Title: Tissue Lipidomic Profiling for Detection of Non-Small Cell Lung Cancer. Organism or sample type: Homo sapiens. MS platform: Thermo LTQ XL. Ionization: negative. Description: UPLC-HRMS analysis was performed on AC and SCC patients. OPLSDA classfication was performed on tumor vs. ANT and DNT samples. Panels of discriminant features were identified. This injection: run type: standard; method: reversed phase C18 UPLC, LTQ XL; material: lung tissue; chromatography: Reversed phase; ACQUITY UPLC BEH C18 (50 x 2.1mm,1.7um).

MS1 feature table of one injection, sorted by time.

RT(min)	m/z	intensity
6.76	160.8410	2.4e4
6.76	229.0363	2.3e4
6.78	253.0440	5.2e4
6.78	298.0558	3.8e4
6.78	230.0567	3.8e4
6.78	142.0227	3.7e4
6.78	141.0738	3.6e4
6.78	178.0137	3.0e4
6.78	176.0344	2.9e4
6.78	228.0409	2.9e4
6.78	149.0456	2.8e4
6.78	212.8811	2.2e4
6.80	217.0725	3.6e4
6.80	667.0630	3.3e4
6.80	157.0144	2.9e4
6.82	133.0224	3.2e4
6.82	313.0557	3.1e4
6.82	166.0136	2.8e4
6.82	201.0299	2.5e4
6.82	135.9697	2.2e4
6.84	161.0710	3.9e4
6.84	168.0302	3.4e4
6.84	384.9354	3.1e4
6.84	282.0342	3.0e4
6.84	212.0095	2.9e4
6.84	183.0383	2.5e4
6.86	271.1035	4.4e4
6.86	445.0732	3.5e4
6.86	152.0455	2.7e4
6.86	295.2277	2.6e4
6.86	795.5637	2.6e4
6.86	162.8380	2.2e4
6.88	178.0248	3.4e4
6.88	380.0863	3.4e4
6.88	214.0251	3.1e4
6.88	513.0606	2.9e4
6.88	150.0661	2.8e4
6.88	380.7142	2.6e4
6.88	197.0572	2.5e4
6.90	129.9745	4.6e4
6.90	649.5530	4.2e4
6.90	358.9517	4.0e4
6.90	246.0782	3.3e4
6.90	127.0136	3.2e4
6.90	226.0616	3.1e4
6.90	221.8000	3.1e4
6.90	181.0791	2.9e4
6.90	203.0455	2.9e4
6.90	242.0679	2.9e4
6.90	175.9586	2.8e4
6.90	148.0028	2.4e4
6.92	125.8989	3.7e4
6.92	242.0568	2.5e4
6.92	126.0296	2.5e4
6.94	183.0039	2.9e4
6.94	307.0663	2.6e4
6.94	139.0025	2.5e4
6.94	532.9260	2.2e4
6.96	216.0408	4.6e4
6.96	193.0345	3.2e4
6.96	227.0927	3.0e4
6.96	287.0685	2.4e4
6.98	188.0092	4.2e4
6.98	215.1281	2.3e4
7.00	157.0859	3.9e4
7.00	240.0314	3.7e4
7.00	207.9754	3.3e4
7.00	151.0137	3.1e4
7.00	219.0306	3.1e4
7.00	240.0411	2.8e4
7.00	221.0290	2.1e4
7.02	169.0398	4.1e4
7.02	204.0296	3.1e4
7.04	134.0235	2.9e4
7.04	431.1407	2.8e4
7.07	143.0432	3.1e4
7.07	342.1292	2.6e4
7.07	242.0468	2.2e4
7.09	135.0381	4.1e4
7.09	301.0177	3.6e4
7.09	129.0445	3.2e4
7.09	272.8593	3.1e4
7.09	135.0438	3.1e4
7.09	162.8924	2.9e4
7.09	255.0233	2.9e4
7.11	233.0574	4.1e4
7.11	242.0568	3.3e4
7.11	187.0140	3.3e4
7.11	247.9212	3.2e4
7.11	355.0289	2.9e4
7.11	156.0192	2.8e4
7.11	184.0255	2.7e4
7.11	822.5308	2.5e4
7.13	259.8132	3.4e4
7.13	252.0235	3.3e4
7.13	299.2589	3.3e4
7.13	168.0656	3.1e4
7.13	235.0732	3.0e4
7.13	266.0684	2.1e4
7.15	144.0443	4.9e4
